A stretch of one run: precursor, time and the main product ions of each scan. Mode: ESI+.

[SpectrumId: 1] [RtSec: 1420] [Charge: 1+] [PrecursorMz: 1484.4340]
[532.331]=43
[1025.356]=33
[1255.708]=56
[1275.966]=47
[1278.557]=100
[1335.816]=29
[1384.698]=83
[1397.211]=32
[1418.162]=26
[1422.067]=21
[1426.684]=21
[1428.674]=30
[1449.447]=26
[1450.205]=30
[1467.209]=100

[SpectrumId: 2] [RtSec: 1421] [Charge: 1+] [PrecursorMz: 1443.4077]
[325.025]=8
[341.026]=9
[342.052]=5
[355.098]=37
[356.066]=8
[371.145]=12
[429.106]=46
[430.124]=28
[445.160]=6
[503.196]=24
[504.233]=8
[1038.229]=4
[1355.406]=5
[1391.434]=11
[1406.102]=10
[1407.423]=57
[1408.310]=100
[1416.766]=5

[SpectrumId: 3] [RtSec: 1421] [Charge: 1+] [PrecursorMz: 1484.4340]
[980.224]=8
[1090.441]=23
[1100.330]=53
[1157.691]=21
[1270.779]=41
[1335.014]=10
[1399.106]=11
[1424.340]=59
[1425.534]=79
[1447.169]=49
[1449.064]=100
[1463.974]=24
[1466.482]=25

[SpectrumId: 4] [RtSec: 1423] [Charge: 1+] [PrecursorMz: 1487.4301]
[674.130]=20
[766.925]=8
[895.865]=11
[1164.916]=29
[1266.435]=44
[1311.143]=18
[1323.142]=22
[1329.753]=13
[1367.088]=100
[1398.143]=16
[1398.990]=50
[1450.977]=23
[1467.969]=24
[1469.269]=27

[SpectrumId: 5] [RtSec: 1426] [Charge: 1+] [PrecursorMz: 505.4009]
[253.051]=8
[281.137]=10
[282.034]=10
[282.997]=15
[300.969]=5
[375.293]=5
[393.275]=5
[417.109]=12
[431.404]=6
[445.221]=21
[446.515]=5
[447.230]=7
[469.265]=8
[470.496]=14
[487.271]=39
[488.420]=19
[496.216]=7
[497.017]=100

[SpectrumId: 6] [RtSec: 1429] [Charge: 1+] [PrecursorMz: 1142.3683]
[379.100]=28
[445.352]=33
[749.768]=29
[773.564]=84
[807.565]=48
[1004.641]=31
[1011.745]=70
[1055.087]=40
[1057.692]=24
[1058.697]=38
[1085.687]=100
[1092.777]=63
[1093.789]=41
[1095.874]=38
[1107.047]=77
[1125.201]=24
[1126.062]=54
[1135.565]=50

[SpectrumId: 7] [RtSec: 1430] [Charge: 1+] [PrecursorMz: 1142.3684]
[606.384]=16
[797.598]=22
[798.555]=21
[820.780]=55
[825.717]=31
[828.601]=100
[829.555]=16
[859.469]=46
[925.688]=40
[950.787]=61
[969.618]=38
[992.796]=16
[996.856]=34
[1024.255]=36
[1039.927]=37
[1057.674]=73
[1066.076]=32
[1125.228]=39

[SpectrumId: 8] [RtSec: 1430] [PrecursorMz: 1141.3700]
[486.525]=18
[694.603]=21
[752.345]=37
[821.686]=16
[823.517]=28
[827.633]=15
[1001.470]=21
[1051.957]=23
[1056.068]=21
[1081.133]=14
[1082.869]=18
[1083.590]=15
[1092.054]=15
[1093.912]=47
[1094.908]=24
[1105.396]=15
[1123.040]=100
[1123.738]=38

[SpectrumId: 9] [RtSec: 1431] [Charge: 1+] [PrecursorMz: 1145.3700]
[729.099]=59
[740.865]=42
[792.833]=32
[827.530]=36
[860.678]=32
[875.681]=32
[923.262]=34
[1013.851]=34
[1056.019]=33
[1060.833]=82
[1068.355]=31
[1069.576]=44
[1085.985]=44
[1086.942]=69
[1088.150]=34
[1096.855]=38
[1110.044]=37
[1127.293]=100

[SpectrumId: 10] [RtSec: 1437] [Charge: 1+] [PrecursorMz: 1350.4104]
[365.350]=29
[930.790]=24
[1004.036]=20
[1066.790]=29
[1113.931]=29
[1115.206]=43
[1132.153]=21
[1135.471]=18
[1164.887]=24
[1166.165]=57
[1221.656]=18
[1266.163]=42
[1266.844]=18
[1273.102]=19
[1286.895]=33
[1301.975]=26
[1303.063]=45
[1333.000]=100

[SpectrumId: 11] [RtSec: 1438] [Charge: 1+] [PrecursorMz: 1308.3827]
[341.241]=28
[355.118]=41
[356.146]=10
[429.065]=63
[430.158]=45
[445.197]=12
[503.289]=30
[504.192]=9
[1012.956]=10
[1146.993]=9
[1221.196]=15
[1222.725]=9
[1224.036]=28
[1259.688]=80
[1260.415]=100
[1273.635]=25
[1274.532]=25
[1291.302]=12

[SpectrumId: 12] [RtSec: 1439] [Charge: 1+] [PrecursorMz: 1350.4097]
[412.332]=31
[842.524]=21
[968.310]=54
[1038.458]=40
[1136.974]=22
[1164.847]=25
[1201.112]=46
[1217.042]=20
[1265.581]=22
[1276.323]=26
[1286.859]=35
[1292.089]=100
[1295.580]=41
[1301.940]=36
[1305.872]=46
[1313.902]=46
[1332.710]=97
[1342.171]=24

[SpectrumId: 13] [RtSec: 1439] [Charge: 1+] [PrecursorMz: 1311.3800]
[267.121]=25
[328.883]=7
[355.138]=35
[356.092]=19
[356.979]=15
[375.334]=10
[429.059]=9
[430.204]=21
[431.096]=15
[503.181]=17
[504.143]=10
[753.134]=15
[1139.729]=8
[1260.605]=14
[1261.677]=26
[1262.372]=100
[1268.608]=9
[1276.445]=23

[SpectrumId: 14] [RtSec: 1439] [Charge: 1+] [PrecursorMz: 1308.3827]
[281.045]=17
[340.978]=14
[355.106]=82
[429.113]=63
[474.950]=7
[503.146]=66
[900.623]=5
[959.017]=5
[964.501]=6
[1021.334]=7
[1219.316]=6
[1220.232]=7
[1227.112]=6
[1246.230]=19
[1257.395]=5
[1258.413]=57
[1259.328]=100
[1273.457]=22

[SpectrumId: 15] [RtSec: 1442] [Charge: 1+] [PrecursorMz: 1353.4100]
[669.084]=25
[837.901]=34
[941.520]=26
[1013.836]=29
[1041.669]=43
[1056.873]=40
[1096.202]=36
[1130.920]=33
[1154.017]=24
[1155.953]=42
[1264.624]=68
[1265.790]=100
[1268.953]=30
[1294.287]=24
[1301.810]=53
[1304.879]=50
[1307.652]=33
[1334.822]=63

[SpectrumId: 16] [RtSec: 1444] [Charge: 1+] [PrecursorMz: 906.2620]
[147.066]=16
[149.045]=48
[207.033]=17
[221.085]=78
[225.044]=37
[239.096]=22
[267.000]=18
[281.052]=59
[285.011]=32
[299.063]=37
[326.967]=7
[341.019]=98
[344.978]=7
[355.071]=100
[359.030]=58
[400.986]=19
[415.038]=19
[429.090]=28

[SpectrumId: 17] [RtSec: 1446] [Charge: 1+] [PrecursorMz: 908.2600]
[147.066]=27
[149.045]=68
[221.085]=100
[225.044]=50
[239.095]=24
[266.999]=25
[281.052]=66
[285.011]=39
[299.063]=45
[341.019]=82
[342.020]=42
[343.016]=50
[355.071]=93
[356.072]=40
[357.069]=48
[359.030]=61
[361.028]=30
[431.090]=23

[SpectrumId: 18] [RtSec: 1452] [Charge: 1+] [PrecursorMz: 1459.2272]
[1234.418]=7
[1235.129]=17
[1248.122]=9
[1249.199]=25
[1263.352]=9
[1322.345]=19
[1323.224]=62
[1335.427]=5
[1336.595]=38
[1337.217]=100
[1351.948]=8
[1353.153]=37
[1410.548]=18
[1411.250]=73
[1425.268]=15
[1426.647]=9
[1427.332]=16
[1443.273]=16

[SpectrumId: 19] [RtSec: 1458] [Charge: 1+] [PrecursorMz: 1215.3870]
[613.546]=18
[812.696]=21
[830.594]=22
[832.793]=22
[833.931]=30
[837.701]=21
[853.845]=16
[1044.106]=19
[1051.771]=14
[1054.258]=15
[1131.495]=87
[1157.033]=23
[1158.778]=47
[1174.095]=31
[1176.842]=16
[1181.032]=22
[1198.123]=100
[1199.018]=44

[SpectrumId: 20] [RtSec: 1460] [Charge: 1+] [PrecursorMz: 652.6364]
[268.324]=2
[297.232]=9
[343.252]=1
[355.029]=2
[409.431]=2
[431.391]=1
[475.361]=2
[537.026]=1
[567.570]=2
[592.327]=3
[594.867]=3
[622.980]=2
[634.461]=9
[635.419]=14
[636.326]=1
[643.976]=1
[644.712]=1
[652.631]=100

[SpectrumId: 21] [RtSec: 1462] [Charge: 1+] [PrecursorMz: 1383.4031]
[280.964]=9
[341.172]=13
[355.148]=20
[356.076]=8
[429.151]=43
[430.171]=11
[431.097]=27
[503.180]=15
[504.013]=10
[505.074]=7
[890.798]=8
[1299.632]=5
[1333.470]=12
[1334.393]=52
[1335.270]=100
[1348.894]=18
[1349.542]=8
[1373.052]=7

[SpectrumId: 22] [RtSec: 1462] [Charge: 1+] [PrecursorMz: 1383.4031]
[341.177]=6
[355.028]=40
[356.160]=15
[415.065]=10
[429.096]=37
[430.072]=14
[503.127]=36
[504.155]=13
[652.184]=7
[1295.134]=13
[1317.467]=6
[1319.209]=7
[1333.351]=44
[1334.294]=100
[1346.841]=6
[1348.333]=19
[1355.117]=6
[1365.277]=13

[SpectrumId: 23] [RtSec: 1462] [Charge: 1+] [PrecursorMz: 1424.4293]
[355.051]=21
[1083.640]=28
[1091.554]=32
[1105.984]=44
[1106.799]=18
[1116.468]=30
[1141.141]=22
[1282.063]=20
[1285.057]=23
[1309.233]=23
[1336.389]=41
[1339.805]=40
[1362.426]=38
[1369.681]=20
[1389.552]=20
[1407.061]=84
[1408.079]=100
[1409.074]=25

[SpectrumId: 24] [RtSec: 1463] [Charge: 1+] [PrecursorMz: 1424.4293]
[523.571]=42
[670.543]=43
[917.250]=32
[919.708]=39
[998.894]=40
[1098.313]=84
[1114.133]=35
[1130.978]=35
[1136.164]=40
[1334.243]=67
[1335.809]=38
[1364.057]=66
[1366.132]=53
[1381.003]=63
[1393.399]=100
[1405.186]=31
[1406.370]=79
[1407.737]=65

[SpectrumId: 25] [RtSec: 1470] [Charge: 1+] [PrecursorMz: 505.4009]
[253.126]=8
[281.056]=14
[282.034]=7
[283.106]=25
[299.097]=10
[417.156]=10
[420.162]=8
[420.982]=10
[429.372]=9
[445.227]=24
[447.096]=11
[448.001]=7
[449.263]=10
[469.233]=9
[487.268]=53
[488.296]=22
[496.822]=100
[497.474]=46

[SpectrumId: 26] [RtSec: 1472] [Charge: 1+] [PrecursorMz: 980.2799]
[147.066]=23
[149.045]=64
[207.033]=19
[221.085]=90
[225.044]=47
[239.096]=23
[267.000]=18
[281.052]=100
[285.011]=26
[299.063]=59
[326.967]=13
[341.019]=93
[344.978]=14
[355.071]=84
[359.030]=57
[400.986]=17
[415.038]=43
[429.090]=23

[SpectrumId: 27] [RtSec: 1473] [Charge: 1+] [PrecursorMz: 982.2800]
[147.066]=26
[149.045]=82
[221.085]=93
[225.044]=50
[239.096]=26
[281.052]=100
[282.053]=33
[283.049]=25
[285.011]=25
[299.063]=52
[341.019]=81
[342.019]=33
[343.016]=32
[355.071]=67
[356.072]=35
[357.068]=31
[359.030]=50
[415.038]=30

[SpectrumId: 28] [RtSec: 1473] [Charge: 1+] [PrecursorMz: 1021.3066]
[294.340]=15
[547.177]=17
[854.970]=28
[865.787]=30
[872.170]=15
[889.620]=15
[936.876]=34
[937.630]=48
[948.083]=24
[960.760]=16
[962.326]=56
[962.971]=26
[964.000]=100
[987.398]=24
[990.057]=13
[1004.107]=33
[1004.921]=30
[1005.771]=31

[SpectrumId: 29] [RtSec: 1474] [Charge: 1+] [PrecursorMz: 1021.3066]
[282.291]=19
[663.719]=64
[686.762]=21
[851.597]=16
[870.674]=19
[878.588]=19
[896.490]=19
[905.357]=17
[935.910]=33
[936.690]=45
[960.805]=100
[961.907]=38
[962.861]=49
[977.405]=27
[985.206]=34
[1003.043]=71
[1003.928]=46
[1013.708]=33

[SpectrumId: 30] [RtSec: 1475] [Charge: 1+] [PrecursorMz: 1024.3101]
[311.383]=27
[613.734]=34
[645.156]=26
[779.627]=26
[791.577]=29
[866.560]=24
[878.081]=28
[939.543]=42
[964.843]=100
[965.786]=45
[966.836]=61
[986.138]=22
[987.617]=51
[988.648]=45
[992.226]=26
[995.884]=47
[1005.477]=28
[1006.568]=23

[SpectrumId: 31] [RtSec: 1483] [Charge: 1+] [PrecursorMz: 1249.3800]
[90.100]=5
[90.992]=4
[120.047]=5
[146.006]=4
[162.799]=5
[209.144]=4
[223.065]=9
[237.080]=100
[238.081]=20
[239.077]=13
[261.060]=5
[306.963]=4
[381.427]=4
[509.510]=4
[784.963]=4
[786.028]=5
[787.466]=5
[941.060]=5

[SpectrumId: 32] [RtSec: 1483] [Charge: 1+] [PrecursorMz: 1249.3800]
[149.046]=4
[163.061]=5
[207.070]=6
[223.064]=11
[237.080]=100
[238.081]=16
[247.020]=3
[281.053]=3
[289.096]=3
[311.102]=8
[362.337]=4
[399.345]=3
[491.143]=3
[675.458]=3
[704.374]=4
[762.044]=3
[887.752]=3
[1092.448]=3

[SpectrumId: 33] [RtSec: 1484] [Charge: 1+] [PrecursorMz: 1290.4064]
[591.282]=38
[860.491]=49
[903.483]=24
[913.669]=26
[992.916]=57
[1008.776]=48
[1122.646]=55
[1130.091]=54
[1153.548]=31
[1188.470]=41
[1206.408]=52
[1208.890]=44
[1233.896]=100
[1238.138]=99
[1242.924]=85
[1246.052]=44
[1274.368]=34
[1286.595]=27

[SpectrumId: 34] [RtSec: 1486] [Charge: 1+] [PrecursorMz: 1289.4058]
[593.351]=21
[669.367]=24
[726.311]=23
[736.603]=20
[912.463]=34
[1080.036]=18
[1108.949]=20
[1120.544]=21
[1131.136]=28
[1140.597]=56
[1158.749]=17
[1202.081]=30
[1230.992]=23
[1238.791]=21
[1253.797]=32
[1261.286]=19
[1272.064]=100
[1273.054]=49

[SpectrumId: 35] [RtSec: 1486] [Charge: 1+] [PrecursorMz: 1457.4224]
[340.942]=16
[355.048]=38
[355.958]=14
[429.117]=55
[430.072]=38
[431.088]=16
[503.210]=16
[799.487]=18
[1322.968]=12
[1335.111]=54
[1392.222]=17
[1400.012]=15
[1407.399]=12
[1408.307]=57
[1409.188]=100
[1421.727]=27
[1423.259]=61
[1442.397]=12

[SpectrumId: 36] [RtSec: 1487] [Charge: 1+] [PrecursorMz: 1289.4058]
[309.218]=28
[698.929]=40
[969.341]=28
[1093.653]=19
[1133.133]=32
[1139.635]=21
[1149.322]=24
[1173.982]=19
[1203.854]=31
[1204.891]=24
[1229.990]=27
[1232.133]=21
[1238.439]=33
[1243.233]=23
[1259.225]=29
[1271.081]=100
[1271.845]=54
[1280.819]=41

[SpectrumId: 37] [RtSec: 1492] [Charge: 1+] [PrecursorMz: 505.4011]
[253.087]=8
[281.141]=10
[293.117]=5
[361.160]=4
[417.033]=8
[420.702]=5
[431.296]=6
[445.275]=14
[446.404]=8
[447.294]=18
[461.313]=4
[463.277]=7
[469.422]=9
[487.380]=35
[488.466]=22
[496.907]=86
[497.521]=36
[505.406]=100

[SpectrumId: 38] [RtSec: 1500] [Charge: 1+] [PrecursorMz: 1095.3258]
[311.365]=27
[344.712]=32
[601.771]=23
[711.452]=30
[751.791]=25
[755.732]=23
[783.884]=19
[965.152]=17
[1011.866]=28
[1036.184]=25
[1038.855]=18
[1049.843]=33
[1075.381]=19
[1076.081]=17
[1076.960]=25
[1078.591]=100
[1079.369]=19
[1081.662]=21

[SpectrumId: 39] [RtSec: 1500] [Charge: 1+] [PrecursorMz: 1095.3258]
[94.899]=86
[130.085]=72
[152.175]=87
[302.902]=64
[320.926]=100
[511.516]=78
[532.201]=71
[550.218]=91
[576.329]=73
[716.560]=76
[779.543]=83
[855.697]=69
[958.241]=82

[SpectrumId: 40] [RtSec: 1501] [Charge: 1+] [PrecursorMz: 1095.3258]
[545.437]=6
[638.468]=9
[647.854]=7
[750.655]=9
[783.795]=8
[924.606]=12
[945.795]=20
[1010.628]=16
[1012.911]=11
[1021.903]=8
[1032.269]=12
[1035.694]=19
[1053.062]=9
[1072.951]=8
[1074.708]=14
[1075.850]=24
[1076.716]=20
[1077.618]=100

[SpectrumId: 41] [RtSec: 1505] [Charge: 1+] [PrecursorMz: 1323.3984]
[163.061]=4
[207.034]=3
[207.069]=8
[223.065]=11
[225.045]=6
[237.080]=100
[238.080]=20
[239.076]=11
[311.099]=5

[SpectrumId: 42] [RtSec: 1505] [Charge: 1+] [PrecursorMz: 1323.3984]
[149.046]=3
[163.060]=5
[207.069]=6
[223.065]=11
[225.044]=4
[237.080]=100
[238.081]=18
[281.050]=3
[311.098]=7

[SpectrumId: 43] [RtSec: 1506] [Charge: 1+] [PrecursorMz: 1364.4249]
[645.686]=50
[914.507]=61
[951.861]=74
[1032.536]=61
[1034.770]=53
[1053.926]=69
[1203.985]=41
[1274.412]=85
[1275.870]=49
[1276.787]=50
[1282.646]=98
[1289.166]=72
[1301.995]=84
[1313.862]=62
[1336.223]=60
[1337.701]=72
[1347.168]=100
[1348.079]=52

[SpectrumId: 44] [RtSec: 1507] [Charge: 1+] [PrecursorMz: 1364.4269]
[537.445]=33
[666.176]=35
[1004.536]=43
[1035.260]=16
[1044.553]=16
[1178.887]=16
[1185.280]=23
[1214.046]=15
[1216.358]=31
[1245.276]=35
[1272.775]=29
[1279.436]=51
[1304.028]=52
[1307.112]=39
[1329.049]=27
[1346.108]=100
[1346.837]=35
[1350.526]=22

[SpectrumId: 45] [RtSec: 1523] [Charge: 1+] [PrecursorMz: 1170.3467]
[371.201]=15
[520.228]=44
[689.542]=12
[714.719]=13
[786.683]=29
[853.434]=13
[871.734]=36
[1080.762]=38
[1081.638]=29
[1086.686]=16
[1109.982]=24
[1111.036]=26
[1113.872]=23
[1114.923]=35
[1135.872]=26
[1153.069]=56
[1153.801]=100
[1163.447]=12

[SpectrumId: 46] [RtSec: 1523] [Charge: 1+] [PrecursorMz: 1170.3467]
[342.417]=17
[351.220]=16
[519.285]=41
[520.126]=14
[806.754]=16
[1015.886]=26
[1058.013]=21
[1065.646]=17
[1084.976]=26
[1094.120]=20
[1097.831]=22
[1098.871]=15
[1108.087]=22
[1110.438]=15
[1112.248]=19
[1136.889]=22
[1152.830]=100
[1153.614]=41

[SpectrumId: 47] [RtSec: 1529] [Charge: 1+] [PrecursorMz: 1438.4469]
[812.833]=10
[907.038]=18
[919.611]=13
[1060.855]=21
[1220.186]=29
[1264.991]=16
[1309.784]=14
[1334.013]=10
[1338.682]=14
[1354.389]=26
[1367.857]=14
[1371.585]=42
[1380.687]=11
[1381.857]=17
[1395.593]=11
[1403.849]=27
[1421.890]=70
[1438.440]=100

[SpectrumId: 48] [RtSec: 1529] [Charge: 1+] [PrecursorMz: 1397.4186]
[137.850]=4
[200.028]=3
[207.030]=5
[207.070]=5
[223.064]=13
[225.044]=5
[237.080]=100
[238.080]=17
[277.283]=4
[329.251]=4
[483.871]=3
[602.667]=3
[603.188]=3
[1317.551]=4

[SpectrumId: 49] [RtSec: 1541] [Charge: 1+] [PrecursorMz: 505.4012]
[231.130]=4
[252.974]=25
[282.140]=7
[283.086]=14
[313.196]=5
[393.041]=5
[417.094]=7
[420.933]=5
[445.241]=16
[446.119]=4
[447.323]=11
[462.330]=9
[473.171]=4
[487.336]=51
[488.287]=13
[496.841]=83
[497.449]=39
[505.396]=100

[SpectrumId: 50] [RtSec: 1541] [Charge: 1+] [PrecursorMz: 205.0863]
[159.117]=16
[205.087]=100

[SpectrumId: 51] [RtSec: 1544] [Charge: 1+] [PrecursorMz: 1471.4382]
[149.045]=4
[150.176]=5
[178.169]=4
[194.943]=4
[207.070]=7
[223.064]=12
[223.884]=4
[225.044]=4
[237.080]=100
[238.081]=15
[239.079]=7
[341.380]=4
[355.754]=4
[691.111]=4
[699.836]=4
[784.376]=4
[1091.469]=4
[1248.311]=4

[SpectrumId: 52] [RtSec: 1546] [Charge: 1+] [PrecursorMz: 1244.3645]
[526.572]=17
[969.527]=15
[979.769]=18
[1026.956]=13
[1059.775]=9
[1062.279]=12
[1105.911]=48
[1144.471]=18
[1169.040]=22
[1184.994]=11
[1186.004]=31
[1209.662]=25
[1219.563]=16
[1225.474]=27
[1227.024]=100
[1228.070]=56
[1236.454]=37
[1238.398]=12

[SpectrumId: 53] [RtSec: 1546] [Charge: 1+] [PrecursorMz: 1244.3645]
[485.563]=10
[664.866]=10
[727.270]=11
[774.926]=8
[889.836]=15
[959.399]=23
[1157.948]=10
[1159.179]=30
[1160.984]=27
[1168.259]=12
[1182.451]=41
[1190.984]=11
[1201.945]=28
[1203.524]=23
[1208.678]=42
[1214.132]=10
[1226.061]=95
[1227.102]=100

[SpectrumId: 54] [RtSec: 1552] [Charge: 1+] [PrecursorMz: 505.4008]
[123.137]=6
[251.955]=4
[253.076]=14
[283.141]=13
[320.002]=6
[391.298]=5
[392.708]=5
[417.261]=7
[431.377]=5
[445.336]=9
[447.197]=17
[448.034]=5
[464.035]=4
[469.289]=10
[470.217]=5
[487.262]=35
[488.336]=17
[496.950]=100

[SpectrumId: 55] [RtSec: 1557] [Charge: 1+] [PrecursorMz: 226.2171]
[72.005]=16
[83.117]=4
[86.119]=100
[99.138]=5
[100.139]=96
[123.052]=19
[126.108]=8
[127.168]=6
[140.181]=11
[141.098]=58
[150.147]=11
[166.092]=98
[167.119]=59
[169.141]=7
[184.032]=5
[185.077]=5
[208.202]=31
[209.091]=10

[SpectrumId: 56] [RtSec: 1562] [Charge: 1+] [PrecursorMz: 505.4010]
[221.081]=9
[253.018]=21
[281.071]=17
[282.154]=13
[283.009]=34
[299.116]=5
[301.120]=11
[363.948]=6
[417.179]=21
[420.043]=8
[421.114]=7
[445.194]=20
[447.297]=11
[487.388]=30
[488.348]=20
[489.036]=5
[496.105]=5
[497.082]=100

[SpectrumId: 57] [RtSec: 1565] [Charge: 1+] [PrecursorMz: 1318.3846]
[524.649]=24
[765.567]=27
[828.129]=30
[954.803]=31
[976.026]=20
[983.973]=50
[995.665]=44
[1162.952]=38
[1216.953]=41
[1227.834]=30
[1244.731]=27
[1260.475]=73
[1265.886]=22
[1275.973]=40
[1282.595]=19
[1301.081]=100
[1307.601]=15
[1316.302]=16

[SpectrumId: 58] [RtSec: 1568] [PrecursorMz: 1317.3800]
[358.377]=22
[398.762]=10
[933.874]=11
[968.753]=15
[1129.605]=12
[1134.055]=16
[1149.581]=17
[1232.207]=45
[1240.861]=12
[1256.817]=17
[1257.765]=27
[1268.960]=25
[1275.497]=10
[1278.235]=11
[1299.156]=100
[1299.988]=95
[1304.760]=9
[1305.388]=20

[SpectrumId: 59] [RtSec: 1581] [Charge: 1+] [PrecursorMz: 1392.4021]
[810.982]=17
[963.032]=12
[1060.120]=27
[1136.312]=11
[1163.356]=14
[1238.102]=18
[1298.073]=22
[1308.677]=24
[1312.178]=18
[1328.338]=26
[1332.605]=23
[1333.265]=17
[1357.842]=29
[1359.758]=24
[1363.984]=15
[1374.800]=100
[1375.634]=53
[1376.410]=39

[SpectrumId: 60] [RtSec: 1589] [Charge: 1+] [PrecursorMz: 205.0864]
[204.175]=11
[205.052]=6
[205.087]=22
[205.123]=44
[205.152]=14
[205.170]=100
[205.195]=14

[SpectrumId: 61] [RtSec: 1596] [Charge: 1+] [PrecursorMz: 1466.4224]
[746.210]=44
[1133.802]=29
[1161.429]=100
[1214.968]=51
[1239.167]=40
[1284.904]=66
[1336.477]=57
[1348.875]=54
[1366.503]=42
[1381.892]=34
[1406.983]=81
[1409.399]=46
[1417.946]=90
[1421.010]=44
[1425.902]=41
[1431.307]=33
[1449.118]=63
[1450.091]=87

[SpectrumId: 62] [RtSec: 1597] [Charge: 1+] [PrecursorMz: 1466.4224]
[1175.703]=26
[1183.912]=67
[1321.946]=32
[1339.981]=68
[1374.046]=29
[1385.443]=70
[1403.452]=39
[1404.908]=76
[1406.339]=59
[1407.396]=100
[1408.593]=40
[1411.232]=31
[1415.360]=31
[1422.130]=53
[1427.003]=33
[1442.503]=97
[1448.366]=47
[1449.177]=30

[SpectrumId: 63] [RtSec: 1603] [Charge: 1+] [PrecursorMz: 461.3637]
[83.108]=7
[85.094]=40
[99.059]=45
[113.117]=6
[141.103]=76
[149.005]=8
[155.083]=61
[289.066]=100
[303.113]=78
[307.154]=38
[321.168]=30
[401.286]=5
[403.204]=6
[443.461]=4
[452.893]=6

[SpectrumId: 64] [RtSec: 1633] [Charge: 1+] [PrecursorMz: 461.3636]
[83.092]=8
[85.089]=37
[99.078]=47
[113.083]=6
[141.098]=83
[149.094]=11
[155.101]=64
[167.005]=3
[289.085]=100
[303.110]=88
[307.174]=34
[321.260]=25
[401.224]=5
[403.231]=5
[443.332]=8
[452.896]=4

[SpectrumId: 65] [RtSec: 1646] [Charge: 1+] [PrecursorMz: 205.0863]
[105.076]=24
[205.087]=100

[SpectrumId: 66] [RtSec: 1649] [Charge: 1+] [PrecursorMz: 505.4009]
[253.021]=33
[254.107]=7
[267.093]=7
[269.031]=5
[281.203]=6
[282.007]=6
[283.040]=6
[388.995]=7
[415.049]=6
[417.296]=6
[420.354]=9
[445.286]=27
[446.516]=5
[447.291]=13
[487.361]=41
[488.374]=42
[496.307]=9
[497.013]=100

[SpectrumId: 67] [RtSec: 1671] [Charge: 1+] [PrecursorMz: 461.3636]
[83.070]=9
[85.055]=41
[99.064]=48
[113.089]=10
[141.096]=83
[149.010]=9
[155.086]=64
[289.078]=100
[303.114]=90
[307.153]=35
[321.156]=28
[401.089]=4
[403.231]=5
[443.406]=6
[452.739]=10

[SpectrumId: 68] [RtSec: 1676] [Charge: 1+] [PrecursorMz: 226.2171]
[86.099]=83
[100.101]=81
[126.138]=4
[127.153]=5
[141.183]=59
[150.132]=7
[155.144]=4
[166.101]=71
[167.180]=56
[169.183]=8
[184.180]=7
[185.003]=5
[194.251]=4
[208.161]=28
[209.188]=11
[226.214]=100

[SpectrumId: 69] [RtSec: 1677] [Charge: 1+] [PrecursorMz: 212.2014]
[72.061]=47
[86.105]=100
[100.135]=51
[123.131]=13
[136.118]=4
[141.116]=55
[142.067]=4
[152.133]=27
[153.154]=14
[154.196]=13
[166.209]=4
[169.119]=6
[170.169]=8
[194.142]=14
[195.176]=12

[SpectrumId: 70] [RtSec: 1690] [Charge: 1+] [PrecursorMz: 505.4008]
[123.160]=5
[253.085]=18
[387.163]=6
[393.267]=6
[408.433]=6
[411.246]=6
[417.019]=10
[419.871]=5
[421.005]=8
[428.412]=5
[444.839]=8
[446.385]=5
[447.291]=15
[469.482]=7
[487.473]=61
[488.377]=22
[496.863]=100
[497.505]=48

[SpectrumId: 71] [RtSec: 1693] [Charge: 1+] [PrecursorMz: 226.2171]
[86.103]=98
[100.119]=100
[127.145]=5
[140.136]=9
[141.088]=63
[150.192]=11
[151.188]=6
[166.100]=81
[167.169]=54
[168.220]=41
[185.098]=4
[208.120]=27
[209.241]=9

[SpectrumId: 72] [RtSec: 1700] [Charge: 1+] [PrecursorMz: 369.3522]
[135.105]=64
[147.095]=50
[149.153]=38
[161.143]=81
[175.142]=38
[189.155]=49
[203.153]=57
[205.170]=27
[215.202]=39
[229.170]=28
[233.231]=71
[243.200]=100
[247.253]=28
[257.251]=62
[259.310]=58
[273.220]=42
[287.231]=70
[369.349]=84

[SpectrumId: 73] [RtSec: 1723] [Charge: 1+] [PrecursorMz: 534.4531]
[186.137]=10
[385.209]=8
[391.102]=5
[419.050]=4
[447.103]=6
[449.004]=4
[453.213]=4
[474.258]=8
[475.306]=17
[476.350]=11
[477.116]=9
[499.165]=10
[515.847]=6
[516.530]=23
[517.296]=24
[525.634]=7
[528.202]=5
[534.458]=100

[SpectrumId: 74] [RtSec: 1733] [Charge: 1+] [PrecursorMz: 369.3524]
[135.168]=59
[147.185]=50
[149.194]=40
[161.180]=74
[175.188]=45
[189.193]=53
[203.191]=54
[215.195]=40
[219.219]=33
[229.201]=34
[233.223]=67
[243.201]=100
[247.250]=26
[257.213]=63
[259.211]=60
[273.214]=46
[287.222]=66
[369.356]=59

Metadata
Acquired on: LTQ Velos ETD
Run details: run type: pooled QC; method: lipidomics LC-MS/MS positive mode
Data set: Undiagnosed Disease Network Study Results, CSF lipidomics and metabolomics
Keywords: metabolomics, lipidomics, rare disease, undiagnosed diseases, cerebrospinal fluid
